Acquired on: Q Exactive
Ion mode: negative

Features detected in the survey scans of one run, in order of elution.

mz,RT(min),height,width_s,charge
271.058,3.20,4.9e4,30,-
162.013,3.20,1.1e5,36,-
136.034,3.20,1.0e5,38,-
566.127,3.20,5.9e4,32,-
175.042,3.20,4.1e4,20,-
151.052,3.23,6.0e4,54,-
168.031,3.23,5.9e4,83,-
202.036,3.23,5.7e4,20,-
293.069,3.23,5.3e4,11,-
176.029,3.23,4.3e4,35,-
390.086,3.25,1.8e5,18,1
335.080,3.25,5.6e5,18,1
188.021,3.25,1.3e5,26,-
182.046,3.25,7.9e4,23,-
389.090,3.25,4.5e4,23,-
334.084,3.27,1.3e5,14,-
75.009,3.28,4.5e5,12,-
105.019,3.28,3.7e5,174,-
167.047,3.28,6.9e4,26,-
199.073,3.28,4.8e4,39,-
145.008,3.28,4.6e4,11,-
145.060,3.28,4.2e4,6,-
127.004,3.30,4.3e5,47,1
145.020,3.30,6.1e4,8,-
202.012,3.33,3.8e5,20,-
269.031,3.33,1.6e5,23,1
87.045,3.33,1.5e5,35,-
168.067,3.33,7.8e4,29,-
243.063,3.33,5.1e4,32,-
169.015,3.33,4.9e4,51,-
144.968,3.33,4.4e4,21,-
174.013,3.33,4.0e4,36,-
275.041,3.35,1.3e5,41,-
408.069,3.35,1.2e5,12,-
189.005,3.35,1.0e5,23,-
147.019,3.35,9.7e4,38,-
154.015,3.35,9.1e4,45,-
229.036,3.35,5.5e4,19,-
409.065,3.35,5.2e4,11,-
266.016,3.35,4.4e4,12,-
378.074,3.37,2.4e5,29,-
425.059,3.38,2.9e5,17,1
258.062,3.38,1.6e5,16,-
121.041,3.38,1.1e5,56,-
111.057,3.38,1.0e5,32,-
436.092,3.38,8.1e4,39,-
459.064,3.38,6.6e4,17,1
159.030,3.38,5.7e4,69,-
145.061,3.38,4.4e4,11,-
83.014,3.40,3.6e5,102,-
349.059,3.40,3.3e5,33,1
228.052,3.40,3.1e5,23,1
406.069,3.40,1.9e5,18,-
348.063,3.40,8.0e4,33,-
316.068,3.40,7.5e4,20,-
129.016,3.40,5.1e4,8,-
129.015,3.40,4.8e4,12,-
137.036,3.40,4.3e4,23,-
209.062,3.40,4.1e4,17,-
212.057,3.43,1.8e5,29,1
406.081,3.43,6.9e4,21,-
205.025,3.43,5.5e4,23,-
268.047,3.45,2.4e5,38,-
203.003,3.45,1.2e5,17,-
131.024,3.45,6.3e4,72,-
385.064,3.48,1.2e5,29,-
183.013,3.48,4.7e4,18,-
129.024,3.48,4.3e4,18,-
321.064,3.50,2.2e5,29,-
434.076,3.50,6.8e4,42,-
129.025,3.50,5.1e4,21,-
145.051,3.50,4.2e4,26,-
162.041,3.55,4.1e4,23,-
320.068,3.58,5.5e4,29,-
145.008,3.58,4.6e4,8,-
130.015,3.58,4.3e4,73,-
185.010,3.61,6.4e4,29,-
915.192,3.61,4.5e4,39,-
473.073,3.62,6.4e4,31,-
210.983,3.63,5.1e4,51,-
236.005,3.66,1.6e5,63,-
266.999,3.66,6.5e4,30,-
975.216,3.66,6.1e4,29,-
317.052,3.66,4.8e4,22,-
287.089,3.66,4.1e4,17,-
403.069,3.66,4.0e4,5,-
133.015,3.68,4.3e5,73,-
351.058,3.68,1.2e5,21,1
220.047,3.68,7.5e4,48,-
289.102,3.68,7.2e4,33,-
155.072,3.68,6.2e4,21,-
348.030,3.68,4.7e4,39,-
220.179,3.68,4.7e4,7,-
459.057,3.71,1.1e5,24,1
245.031,3.73,3.9e5,25,-
347.027,3.73,2.9e5,51,-
491.084,3.73,8.2e4,34,-
363.066,3.73,5.1e4,8,-
153.067,3.76,2.3e5,34,-
199.025,3.76,6.1e4,43,-
129.031,3.78,2.8e5,64,-
123.057,3.81,2.3e5,54,-
961.201,3.81,2.1e5,36,1
943.191,3.81,1.2e5,30,1
960.204,3.81,1.1e5,31,-
573.077,3.81,9.5e4,31,-
572.080,3.81,5.5e4,30,-
868.191,3.81,5.3e4,30,-
562.088,3.81,4.9e4,30,-
822.584,3.81,4.5e4,7,-
246.034,3.81,4.2e4,15,-
869.188,3.83,1.2e5,33,-
115.040,3.83,9.8e4,55,-
751.150,3.83,9.3e4,22,-
836.166,3.83,5.8e4,27,-
337.042,3.83,5.5e4,35,-
942.193,3.83,4.8e4,25,-
153.031,3.86,5.4e4,35,-
956.245,3.86,4.7e4,21,-
163.015,3.88,1.0e5,18,-
225.052,3.88,9.4e4,16,-
224.044,3.88,6.1e4,11,-
129.015,3.88,5.2e4,13,-
145.009,3.88,4.8e4,9,-
171.067,3.88,4.7e4,32,-
160.026,3.88,4.3e4,13,-
447.058,3.88,4.2e4,27,-
452.095,3.90,5.7e5,46,-
255.063,3.90,1.0e5,58,-
468.117,3.91,3.9e5,46,-
467.121,3.91,1.8e5,49,-
195.042,3.91,1.5e5,22,-
208.986,3.91,1.4e5,50,-
155.083,3.91,1.2e5,19,-
103.999,3.91,6.1e4,75,-
351.075,3.91,5.6e4,10,-
855.173,3.93,4.7e5,31,1
748.149,3.93,4.6e5,19,-
854.177,3.93,2.2e5,30,-
179.055,3.93,1.6e5,25,-
837.163,3.93,1.3e5,27,-
294.994,3.93,1.1e5,36,-
105.008,3.93,1.1e5,21,-
439.092,3.93,8.8e4,29,-
997.270,3.93,5.7e4,27,-
102.976,3.93,5.4e4,10,-
164.029,3.93,4.6e4,35,-
185.155,3.93,4.2e4,7,-
309.047,3.95,5.3e4,19,-
77.013,3.95,1.5e5,30,-
472.109,3.95,9.6e4,40,-
134.048,3.95,7.9e4,19,-
261.062,3.95,5.9e4,31,-
886.560,3.95,5.1e4,22,-
751.555,3.95,4.3e4,18,-
141.067,3.98,3.3e5,18,-
747.149,3.98,7.2e4,15,-
112.041,3.98,4.9e4,74,-
217.017,3.98,4.4e4,12,-
158.994,3.98,4.2e4,6,-
335.044,4.00,2.5e5,21,1
405.049,4.00,2.1e5,54,1
334.047,4.00,5.4e4,20,-
469.074,4.00,4.5e4,34,-
104.007,4.00,3.6e5,27,-
142.999,4.00,2.8e5,12,-
713.125,4.00,1.4e5,31,-
795.150,4.00,8.8e4,34,-
177.031,4.00,7.9e4,15,-
891.243,4.00,7.1e4,25,-
103.032,4.00,6.7e4,18,-
857.178,4.00,5.1e4,27,-
363.051,4.00,5.0e4,36,-
189.052,4.00,4.5e4,12,-
215.068,4.03,2.7e5,21,-
177.041,4.03,1.9e5,46,-
495.097,4.03,5.3e4,36,-
112.999,4.03,4.5e4,16,-
794.153,4.03,4.4e4,24,-
308.063,4.05,5.0e4,18,-
469.130,4.05,4.1e4,27,-
505.101,4.05,2.1e5,43,-
157.015,4.05,1.1e5,31,-
477.101,4.05,1.1e5,19,1
134.061,4.05,1.0e5,30,-
153.991,4.05,8.2e4,31,-
504.105,4.05,6.1e4,24,-
157.051,4.05,6.0e4,31,-
224.057,4.05,6.0e4,13,-
103.999,4.05,4.9e4,9,-
842.563,4.05,4.7e4,12,-
341.100,4.05,4.3e4,25,-
742.544,4.05,4.1e4,6,-
469.116,4.07,1.5e5,6,-
219.015,4.08,3.2e5,22,-
117.015,4.08,6.8e4,6,-
712.129,4.08,4.6e4,9,-
606.099,4.08,4.0e4,19,-
278.024,4.10,1.2e5,28,-
471.106,4.10,5.8e5,46,-
375.039,4.10,3.4e5,36,-
376.058,4.10,1.8e5,22,-
453.095,4.10,1.6e5,45,-
607.095,4.10,1.5e5,19,-
379.034,4.10,6.0e4,3,-
305.033,4.10,5.1e4,13,-
714.128,4.10,5.0e4,12,-
378.058,4.13,8.5e4,34,1
117.053,4.13,7.8e4,9,-
116.986,4.13,6.0e4,7,-
221.042,4.13,5.8e4,7,-
325.005,4.13,5.5e4,60,-
113.025,4.15,7.0e4,9,-
837.126,4.15,6.1e4,22,-
597.114,4.15,4.2e4,21,-
312.042,4.17,7.5e4,21,-
409.028,4.17,7.2e4,16,-
434.063,4.17,5.3e4,43,-
74.992,4.18,9.1e4,12,-
89.002,4.18,7.8e4,10,-
681.098,4.18,6.4e4,22,-
404.053,4.18,5.8e4,43,-
126.020,4.18,5.3e4,6,-
145.051,4.18,5.0e4,6,-
376.043,4.18,4.1e4,22,-
117.023,4.20,1.1e5,13,-
75.026,4.20,8.6e4,13,-
374.042,4.20,8.4e4,31,-
393.085,4.20,7.9e4,57,-
221.041,4.20,6.0e4,4,-
466.089,4.20,5.9e4,19,-
313.038,4.23,2.9e5,27,-
552.089,4.23,1.1e5,16,-
115.071,4.23,1.0e5,13,-
390.021,4.23,1.0e5,23,-
381.021,4.23,9.3e4,16,-
335.063,4.23,7.5e4,37,-
288.976,4.23,7.3e4,10,-
254.031,4.23,6.3e4,16,-
506.105,4.23,5.9e4,13,-
215.057,4.23,5.7e4,33,-
468.091,4.23,4.8e4,12,-
553.086,4.25,3.3e5,21,-
413.047,4.25,8.6e4,15,1
477.053,4.25,5.1e5,25,-
74.001,4.25,1.9e5,24,-
433.025,4.25,1.6e5,33,-
117.016,4.25,1.6e5,9,-
117.015,4.25,1.5e5,10,-
394.053,4.25,1.2e5,15,-
176.029,4.25,9.4e4,42,-
334.019,4.25,7.3e4,24,-
511.084,4.25,6.9e4,27,-
418.032,4.25,6.7e4,19,-
243.081,4.25,6.3e4,28,-
651.126,4.25,4.9e4,13,-
789.555,4.25,4.7e4,12,-
167.047,4.25,4.7e4,18,-
420.033,4.27,4.7e4,19,-
597.077,4.27,4.3e4,16,-
243.052,4.28,2.4e5,29,1
517.065,4.28,1.9e5,26,1
210.987,4.28,1.5e5,39,-
91.029,4.28,1.3e5,33,-
116.986,4.28,1.2e5,12,-
151.004,4.28,8.7e4,30,-
361.040,4.28,8.4e4,45,-
473.075,4.28,8.3e4,17,-
516.069,4.28,7.2e4,13,-
329.013,4.28,6.4e4,27,-
379.034,4.28,4.6e4,10,-
238.072,4.28,4.1e4,9,-
334.084,4.30,6.0e4,20,-
677.049,4.30,5.0e4,42,-
436.079,4.30,1.9e5,43,-
191.009,4.30,1.2e5,25,-
227.020,4.30,1.0e5,19,-
169.015,4.30,1.0e5,46,-
221.042,4.30,8.5e4,9,-
220.944,4.30,5.8e4,10,-
203.037,4.30,5.5e4,16,-
742.544,4.30,4.8e4,12,-
575.070,4.32,5.8e4,17,1
419.029,4.33,2.7e5,17,-
335.080,4.33,2.5e5,28,1
381.032,4.33,2.3e5,44,1
388.021,4.33,1.8e5,26,-
306.088,4.33,1.4e5,22,-
117.023,4.33,1.3e5,24,-
117.053,4.33,1.3e5,18,-
89.047,4.33,1.3e5,18,-
487.054,4.33,1.0e5,45,-
303.054,4.33,9.8e4,23,-
396.051,4.33,8.5e4,51,-
554.091,4.33,8.2e4,18,-
767.549,4.33,8.0e4,6,-
699.130,4.33,7.2e4,21,-
744.558,4.33,6.7e4,9,-
235.122,4.33,4.9e4,6,-
379.070,4.35,5.7e5,31,1
307.085,4.35,4.4e5,31,1
406.069,4.35,3.5e5,22,-
300.988,4.35,2.3e5,13,1
392.053,4.35,2.1e5,61,-
365.054,4.35,1.4e5,36,-
565.088,4.35,1.4e5,24,1
378.074,4.35,1.4e5,42,-
478.056,4.35,1.1e5,12,-
243.013,4.35,1.8e5,48,-
221.022,4.35,9.2e4,25,-
275.058,4.35,5.9e4,16,-
190.008,4.38,5.7e5,28,-
87.009,4.38,3.3e5,81,-
454.062,4.38,7.7e4,27,-
93.035,4.38,6.1e4,19,-
462.070,4.38,5.6e4,28,-
151.050,4.38,5.1e4,10,-
159.067,4.38,4.4e4,6,-
437.040,4.40,8.7e4,16,-
403.034,4.40,4.6e4,4,-
72.993,4.43,2.1e5,116,-
885.557,4.43,1.4e5,55,-
795.149,4.43,8.9e4,61,-
175.042,4.43,8.2e4,22,-
868.578,4.43,7.4e4,33,-
751.554,4.43,5.9e4,24,-
336.328,4.43,5.2e4,18,-
722.518,4.43,4.7e4,7,-
109.041,4.43,4.5e4,15,-
112.040,4.43,4.3e4,6,-
125.036,4.45,5.2e4,13,-
145.051,4.45,4.9e4,42,-
261.043,4.45,4.4e4,15,-
871.596,4.45,4.2e4,24,-
432.119,4.47,1.2e5,58,-
137.036,4.47,8.6e4,31,-
901.177,4.47,7.9e4,60,-
156.076,4.47,6.3e4,18,-
147.045,4.47,4.9e4,12,-
115.004,4.50,5.8e5,87,-
422.048,4.50,4.4e5,46,1
173.096,4.50,2.4e5,25,-
119.024,4.50,2.2e5,37,-
76.970,4.50,1.9e5,288,-
112.988,4.50,1.2e5,10,-
170.092,4.50,1.2e5,22,-
481.025,4.50,1.1e5,55,-
221.042,4.50,1.0e5,13,-
152.981,4.50,8.7e4,51,-
88.041,4.50,7.9e4,6,-
404.089,4.50,5.7e4,15,-
311.169,4.50,4.5e4,16,-
134.047,4.50,4.2e4,9,-
117.015,4.52,1.6e5,12,-
117.053,4.52,1.0e5,16,-
767.549,4.52,7.8e4,18,-
143.072,4.52,4.5e4,7,-
146.025,4.52,4.4e4,12,-
844.577,4.52,4.3e4,9,-
763.567,4.55,7.3e4,16,-
205.160,4.55,6.8e4,85,-
307.113,4.55,5.8e4,27,-
111.057,4.55,4.5e4,10,-
182.991,4.57,1.4e5,63,-
466.054,4.57,1.4e5,54,-
549.090,4.57,9.2e4,46,-
425.058,4.57,9.0e4,34,-
88.988,4.57,8.6e4,4,-
599.093,4.57,7.7e4,23,-
330.028,4.57,6.8e4,7,1
818.560,4.57,6.6e4,22,-
446.076,4.57,5.8e4,32,-
194.043,4.57,5.0e4,10,-
480.081,4.57,4.8e4,10,-
364.059,4.57,4.2e4,31,-
265.148,4.57,4.1e4,15,-
412.088,4.57,4.0e4,53,-
250.057,4.60,6.0e4,33,-
114.936,4.60,5.8e4,13,-
160.026,4.60,5.3e4,6,-
842.562,4.60,5.2e4,9,-
220.942,4.60,4.6e4,4,-
789.554,4.60,4.4e4,13,-
235.122,4.60,4.3e4,6,-
344.068,4.60,4.0e4,46,-
621.077,4.62,5.6e4,28,-
467.055,4.62,4.4e4,48,-
639.107,4.62,4.1e4,43,-
408.097,4.65,1.5e5,71,-
101.036,4.65,6.7e4,93,-
488.086,4.65,6.3e4,16,-
430.045,4.65,5.2e4,33,-
351.057,4.65,5.1e4,9,-
125.025,4.65,4.8e4,6,-
469.120,4.65,4.1e4,22,-
411.085,4.67,2.3e5,61,-
652.106,4.67,6.0e4,31,-
822.584,4.67,4.9e4,12,-
202.012,4.67,4.8e4,7,-
157.051,4.67,4.6e4,19,-
